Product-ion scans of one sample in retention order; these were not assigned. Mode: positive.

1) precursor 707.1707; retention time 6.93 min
184.055  7
223.047  7
224.050  3
225.028  6
284.996  5
299.053  6
300.052  4
301.049  6
302.051  3
355.061  13
356.062  9
357.061  16
358.062  4
359.017  3
360.022  3
361.018  8
371.090  4
373.086  5
432.079  3
704.516  4
705.505  4
707.170  100

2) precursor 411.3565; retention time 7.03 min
95.057  53
105.042  35
107.058  44
109.074  33
119.060  33
121.075  35
123.091  35
131.061  29
133.077  33
135.093  34
143.062  32
145.078  65
147.093  42
157.079  100
159.096  100
161.111  43
171.095  44
173.112  50
175.092  45
185.114  41
393.343  84
411.355  72

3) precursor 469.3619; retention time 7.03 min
81.039  1
109.075  2
119.061  1
159.096  1
164.053  1
217.106  1
429.308  2
452.427  1
466.434  1
466.495  1
467.265  1
467.350  3
467.445  1
469.361  100

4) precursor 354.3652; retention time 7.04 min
88.045  2
158.133  2
284.283  35
285.287  6
354.365  100

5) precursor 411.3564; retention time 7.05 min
95.056  45
109.074  42
121.075  37
131.061  39
133.077  38
135.093  37
143.061  30
145.078  77
147.094  43
149.109  33
157.079  100
159.095  90
161.110  34
171.097  39
173.113  42
175.090  41
185.113  33
197.114  31
211.130  30
253.180  37
393.345  75
411.358  67

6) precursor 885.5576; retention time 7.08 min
459.213  3
473.230  3
487.246  2
515.242  13
516.244  5
547.266  5
575.264  46
576.267  15
577.272  3
825.536  3
826.539  2
827.548  3
869.562  4
885.557  100

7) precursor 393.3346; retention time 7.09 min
81.039  13
83.055  10
105.044  8
109.001  23
109.075  7
115.014  8
119.059  9
127.014  100
133.079  8
143.064  10
145.077  12
149.004  9
149.109  11
157.079  8
159.095  20
163.128  9
183.081  12
185.114  8
211.119  9
253.168  8
391.198  9
391.274  8

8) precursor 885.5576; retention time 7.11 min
459.216  2
473.232  3
487.247  2
515.243  11
516.245  4
547.271  4
575.264  33
576.268  12
577.268  1
593.272  1
825.535  2
826.538  2
827.549  2
869.560  2
870.565  2
885.557  100

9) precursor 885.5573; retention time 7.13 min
459.214  1
473.233  1
487.246  1
515.244  6
516.245  3
547.269  3
575.264  23
576.267  9
577.271  2
593.277  2
825.535  3
826.541  1
827.548  2
828.557  1
869.563  2
870.569  1
885.557  100

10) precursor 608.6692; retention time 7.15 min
121.075  1
133.076  2
282.301  1
296.319  18
297.325  4
300.313  2
313.268  1
351.237  1
352.386  18
353.391  5
356.386  4
393.343  1
547.251  1
589.477  1
590.661  6
591.666  4
592.662  1
605.431  3
605.480  3
606.471  4
606.675  1
608.670  100

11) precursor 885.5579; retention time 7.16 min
459.215  1
473.229  1
515.244  5
516.247  1
533.254  1
547.267  3
548.273  1
575.264  17
576.268  6
577.276  1
592.270  1
593.275  2
825.537  3
826.541  2
827.548  3
828.553  1
869.560  1
883.629  1
885.557  100

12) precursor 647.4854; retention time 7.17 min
109.073  2
119.063  1
147.095  1
177.035  1
207.085  1
207.123  1
221.098  3
235.116  1
313.266  2
315.179  1
331.215  2
335.211  13
336.212  3
337.230  1
391.237  7
507.358  2
515.333  4
516.339  2
612.487  1
644.454  6
645.473  12
647.486  100

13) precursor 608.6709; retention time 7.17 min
133.078  2
257.211  1
274.241  1
296.322  19
297.323  4
300.276  2
300.316  3
301.317  1
324.352  2
349.227  1
351.239  1
352.385  21
353.390  6
356.377  2
411.354  1
547.238  2
590.658  6
591.661  2
605.413  3
606.432  2
606.473  5
608.670  100

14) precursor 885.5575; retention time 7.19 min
473.228  1
487.246  1
515.243  3
516.249  1
533.253  1
547.272  2
548.275  1
575.264  10
576.267  4
577.273  1
592.265  1
593.278  2
594.277  1
825.535  3
826.538  2
827.549  2
828.549  1
869.557  1
870.568  1
883.629  1
885.557  100

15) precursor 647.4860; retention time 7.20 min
109.040  2
167.046  2
177.035  2
184.056  3
225.089  2
313.266  6
317.197  2
333.192  4
335.209  12
336.212  4
391.241  6
399.355  3
413.333  2
499.366  2
501.390  6
502.386  3
504.365  6
515.337  2
628.500  2
644.466  9
645.471  24
647.485  100

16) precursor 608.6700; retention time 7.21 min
133.077  1
157.079  2
277.201  2
282.303  2
292.253  3
296.319  19
297.323  6
300.280  2
313.268  2
324.356  3
338.368  1
352.385  20
353.389  6
356.379  2
393.340  2
507.342  2
590.657  8
591.659  3
605.422  2
605.489  2
606.473  5
608.671  100

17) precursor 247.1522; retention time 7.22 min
83.030  4
107.033  5
124.062  100
125.065  12
148.064  30
149.068  4
165.092  11

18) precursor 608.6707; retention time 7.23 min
95.056  2
135.055  1
282.308  1
296.321  24
297.323  3
300.282  1
300.318  2
310.298  1
313.262  1
317.203  2
352.386  19
353.387  4
356.378  3
411.354  1
507.339  1
590.661  8
591.655  3
605.414  1
605.470  2
606.467  3
606.693  1
608.670  100

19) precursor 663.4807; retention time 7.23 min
177.035  26
193.102  23
195.082  11
211.044  11
223.114  8
251.111  15
313.265  18
394.263  9
407.270  12
408.277  8
439.194  8
491.369  15
495.263  16
507.361  100
508.365  36
545.374  10
551.321  16
563.391  88
564.392  29
660.477  14
661.473  43
663.479  54

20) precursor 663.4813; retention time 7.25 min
109.073  11
163.053  10
177.036  14
193.100  11
195.080  13
211.039  12
237.092  9
251.111  24
351.204  10
383.234  9
407.271  21
491.369  12
495.262  22
496.266  12
507.362  100
508.370  39
551.326  12
552.333  9
563.393  90
564.393  33
660.487  10
661.489  32

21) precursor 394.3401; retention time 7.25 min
83.051  1
95.053  1
97.071  1
109.074  1
123.017  1
123.091  1
133.076  1
134.073  11
135.073  1
135.091  1
137.108  1
145.075  1
149.109  1
157.080  1
161.111  1
163.130  1
275.264  1
322.245  2
323.251  3
324.251  1
379.321  1
394.340  100

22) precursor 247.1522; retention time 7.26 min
83.031  5
107.032  12
124.061  100
125.067  5
148.064  28
165.093  9
189.095  6

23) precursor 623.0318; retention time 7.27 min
289.932  6
290.917  3
331.945  10
333.939  4
351.951  7
353.946  4
373.957  4
393.963  20
411.974  3
413.970  11
415.967  11
455.983  15
457.982  4
475.990  18
477.985  30
540.004  83
541.007  9
558.015  24
559.019  4
623.032  100

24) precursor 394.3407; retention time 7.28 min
83.054  1
97.073  1
105.042  1
109.076  1
119.059  1
121.042  1
121.074  1
131.059  1
134.072  12
135.075  1
145.079  1
157.081  1
159.097  1
173.111  1
185.112  1
213.152  1
322.244  4
323.249  3
324.250  1
345.347  1
394.340  100

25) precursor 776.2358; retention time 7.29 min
149.021  10
167.034  10
184.054  9
223.047  26
225.027  13
281.038  15
284.999  20
297.072  9
299.050  46
300.052  16
341.010  10
355.062  100
356.062  37
357.060  21
359.019  45
360.021  15
361.016  11
371.093  31
372.097  10
429.084  20
430.082  9
445.113  10

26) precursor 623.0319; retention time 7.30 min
125.966  4
287.934  5
289.931  7
290.916  4
291.927  5
331.945  12
351.952  7
373.958  4
393.963  21
395.958  4
413.972  15
415.966  12
455.983  20
457.976  4
475.991  22
477.986  35
540.004  95
541.008  9
558.016  30
623.032  100

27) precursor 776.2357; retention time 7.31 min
184.053  26
223.047  48
225.031  15
281.037  12
285.000  31
286.001  11
299.053  38
300.053  15
355.061  100
356.062  42
357.059  17
359.020  23
360.020  12
371.094  19
372.093  9
373.083  11
429.084  30
772.621  12
773.567  19
774.511  8
774.569  14
774.617  11

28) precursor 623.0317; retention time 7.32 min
269.924  5
287.936  5
289.932  7
290.916  4
291.927  4
331.943  9
351.951  9
353.947  4
373.958  4
393.963  21
395.959  4
413.971  13
415.967  10
455.984  18
457.978  6
475.990  20
477.985  35
540.004  94
541.007  10
558.015  31
623.032  100

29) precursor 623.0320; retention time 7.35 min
269.924  4
287.936  4
289.931  6
331.945  10
351.950  6
353.947  4
393.964  18
413.970  14
415.968  12
455.983  16
457.980  6
475.990  19
477.986  34
478.983  4
540.004  88
541.006  9
558.016  27
623.032  100

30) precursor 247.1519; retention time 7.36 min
107.032  6
124.062  100
125.065  10
148.063  21
165.094  10

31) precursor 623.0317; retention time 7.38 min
269.925  5
287.936  4
289.931  6
291.928  4
329.949  4
331.944  10
333.940  4
351.952  9
353.948  5
373.957  4
393.964  23
413.970  12
415.967  12
455.982  19
457.978  5
475.991  19
477.986  34
540.004  88
541.005  10
558.015  31
621.454  5
623.031  100

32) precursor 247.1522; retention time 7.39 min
124.062  100
148.064  20
165.093  13

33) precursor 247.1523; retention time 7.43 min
107.033  8
124.062  100
125.064  11
148.064  30
149.070  4
165.094  11

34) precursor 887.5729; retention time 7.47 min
515.242  8
547.267  21
548.266  5
575.263  64
576.267  28
593.276  5
722.623  5
825.536  6
827.555  5
885.558  100
885.657  6
887.570  65

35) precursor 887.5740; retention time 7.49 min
515.244  9
547.268  23
548.274  9
575.265  81
576.268  34
577.268  7
593.274  7
607.262  5
722.627  7
825.541  5
869.560  4
885.558  100
885.639  6
887.570  76

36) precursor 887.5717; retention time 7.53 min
487.245  4
515.243  7
547.269  28
548.271  11
575.266  66
576.269  27
577.271  6
593.278  4
594.278  4
722.634  5
825.534  7
827.553  4
828.552  4
885.557  100
887.571  79

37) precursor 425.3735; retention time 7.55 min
93.041  32
95.056  81
107.058  58
109.074  100
119.060  45
121.075  55
123.092  53
133.078  83
135.093  70
147.094  37
149.075  30
149.111  89
161.111  69
163.128  78
173.113  40
177.143  46
187.130  44
189.145  36
217.179  38
407.360  48
423.357  35
425.373  60

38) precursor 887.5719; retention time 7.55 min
515.242  9
547.268  20
548.274  8
575.264  70
576.268  30
593.274  5
607.255  5
722.637  5
825.539  5
826.538  5
827.546  6
885.556  100
887.569  68

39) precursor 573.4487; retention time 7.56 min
121.077  4
195.082  5
255.201  3
317.199  58
318.199  10
319.208  3
411.358  24
412.360  11
473.357  6
554.516  3
570.457  4
570.510  3
571.236  4
571.460  9
571.507  5
573.448  100

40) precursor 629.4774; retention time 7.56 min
109.073  2
135.094  1
147.095  1
197.061  1
225.026  1
237.100  1
299.052  1
313.265  2
317.198  11
318.199  3
319.213  3
335.208  1
355.060  1
371.222  1
373.226  5
374.230  1
411.348  2
626.306  1
626.491  2
627.316  1
627.498  14
629.476  100

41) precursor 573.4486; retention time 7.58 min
109.074  2
137.033  2
163.089  2
195.082  2
317.198  51
318.201  12
393.347  2
411.357  16
412.355  6
473.353  5
570.425  3
571.464  9
573.448  100

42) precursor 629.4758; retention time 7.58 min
121.075  1
193.103  1
223.052  1
225.023  1
284.999  1
313.267  3
317.197  10
318.202  4
319.214  5
321.232  1
355.067  3
371.211  1
373.224  8
374.232  3
375.239  2
411.362  2
502.392  1
595.430  1
626.491  2
627.495  14
629.476  100

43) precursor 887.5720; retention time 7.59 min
515.242  6
547.270  19
548.271  8
575.263  54
576.268  22
577.273  5
722.626  5
825.531  7
827.551  5
885.558  100
887.569  46

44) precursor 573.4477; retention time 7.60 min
317.198  47
318.202  7
319.204  2
411.355  12
412.361  5
473.357  3
571.435  4
571.472  3
573.447  100

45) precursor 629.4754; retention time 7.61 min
153.103  1
187.126  1
221.104  1
223.043  2
311.248  1
317.197  13
318.202  3
319.213  4
320.218  3
321.231  2
333.196  1
355.059  2
371.090  1
371.284  1
373.230  8
374.231  4
375.243  1
411.366  2
595.434  1
626.458  2
627.497  14
629.475  100

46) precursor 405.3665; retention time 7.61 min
93.039  13
95.056  11
111.054  11
135.090  5
137.035  6
139.052  58
153.068  26
167.086  11
181.101  18
195.120  20
209.135  15
223.153  6
237.168  5
251.182  7
279.219  5
321.267  8
349.300  6
402.401  7
405.367  100

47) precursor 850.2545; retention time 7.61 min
149.023  6
167.034  6
223.048  18
281.041  8
284.997  16
297.073  10
299.050  33
300.050  10
341.009  6
355.061  100
356.062  35
357.059  17
359.020  28
360.020  11
361.018  6
371.093  35
372.092  11
373.085  9
429.082  19
430.084  9
431.081  6
445.115  10

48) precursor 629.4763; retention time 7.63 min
177.067  2
225.029  4
237.094  2
284.996  2
299.054  2
313.265  3
317.199  15
318.203  4
319.214  6
320.220  2
339.182  4
355.061  5
356.065  3
359.019  2
373.228  5
375.239  3
610.448  2
626.476  4
627.495  23
629.476  100

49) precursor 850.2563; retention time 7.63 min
167.035  6
223.047  17
225.028  6
281.039  5
284.999  18
297.070  9
299.050  34
300.052  8
341.009  11
355.061  100
356.061  35
357.060  21
359.020  31
360.020  9
361.018  7
371.093  30
372.094  9
373.085  8
429.085  23
430.085  11
431.080  7
445.113  11

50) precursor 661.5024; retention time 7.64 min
109.074  6
123.014  3
173.112  4
179.046  3
193.064  3
193.103  7
221.099  7
225.062  7
235.081  6
235.119  3
249.098  6
279.218  4
349.221  14
405.249  5
439.191  4
489.387  7
495.259  16
507.368  3
601.480  3
658.525  5
659.480  21
661.501  100

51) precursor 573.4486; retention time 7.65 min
117.047  3
122.068  3
137.035  3
147.093  3
299.190  3
317.199  59
318.201  14
319.203  4
570.444  3
571.469  8
573.448  100

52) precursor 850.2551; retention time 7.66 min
167.034  6
223.047  20
225.029  8
284.997  21
297.072  11
299.051  32
300.053  7
341.009  9
355.061  100
356.061  37
357.060  23
359.020  37
360.021  9
371.094  42
372.093  13
373.087  11
415.031  6
429.084  22
430.083  13
431.081  6
445.116  10
446.114  6

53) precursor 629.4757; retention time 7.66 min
173.116  5
223.053  5
225.029  4
299.052  6
313.263  5
317.197  27
318.201  4
319.212  10
321.228  5
333.234  4
355.062  8
356.066  10
371.090  4
373.225  11
626.479  8
627.419  4
627.494  68
629.479  100

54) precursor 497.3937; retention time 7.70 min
123.015  6
135.093  3
181.062  3
255.214  4
283.252  4
465.363  5
494.568  5
495.241  3
495.369  6
497.393  100

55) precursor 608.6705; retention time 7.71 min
165.070  4
181.099  2
221.100  2
296.320  20
297.324  5
300.316  2
338.370  1
352.385  22
353.391  4
354.396  2
355.064  2
356.377  2
439.196  3
440.203  2
495.266  3
496.270  1
590.656  7
591.662  4
605.471  2
606.447  2
606.489  3
608.670  100

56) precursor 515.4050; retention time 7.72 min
256.252  5
283.252  6
483.378  59
484.380  20
485.384  6
512.501  3
513.413  3
513.506  3
515.405  100

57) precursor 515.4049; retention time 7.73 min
256.251  5
283.252  7
483.378  59
484.380  21
485.382  3
512.501  3
515.404  100

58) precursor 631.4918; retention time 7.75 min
313.267  3
319.215  11
320.218  2
321.228  2
322.238  2
355.063  2
375.242  4
377.260  2
629.372  40
629.511  6
631.492  100

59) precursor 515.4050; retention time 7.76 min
256.250  3
283.253  3
483.378  63
484.380  24
485.383  3
515.404  100

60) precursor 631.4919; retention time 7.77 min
313.264  3
319.215  11
320.220  2
321.230  2
375.244  5
629.373  51
629.478  3
629.536  4
631.491  100

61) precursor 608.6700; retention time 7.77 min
165.071  4
169.139  2
181.102  2
183.118  2
279.221  2
296.322  20
297.323  3
300.316  3
313.262  2
352.386  17
353.387  6
356.383  2
383.135  3
439.198  5
495.262  12
496.266  3
551.325  3
590.660  5
591.664  4
605.462  4
606.466  2
608.670  100

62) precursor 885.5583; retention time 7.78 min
459.210  1
515.240  2
533.257  1
543.231  1
547.269  3
548.256  2
575.265  6
576.270  4
593.275  3
594.275  1
607.251  3
609.271  1
825.534  6
826.539  6
827.547  1
882.669  12
883.676  4
885.556  100

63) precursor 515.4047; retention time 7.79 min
483.377  66
484.382  22
485.385  3
515.404  100

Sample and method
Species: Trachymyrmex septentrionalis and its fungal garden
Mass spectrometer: impact HD
Chamber: top
Latitude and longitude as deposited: 34.69 N, 78.62 W
Extract: dichloromethane:methanol 2:1
Material: fungus garden
Project: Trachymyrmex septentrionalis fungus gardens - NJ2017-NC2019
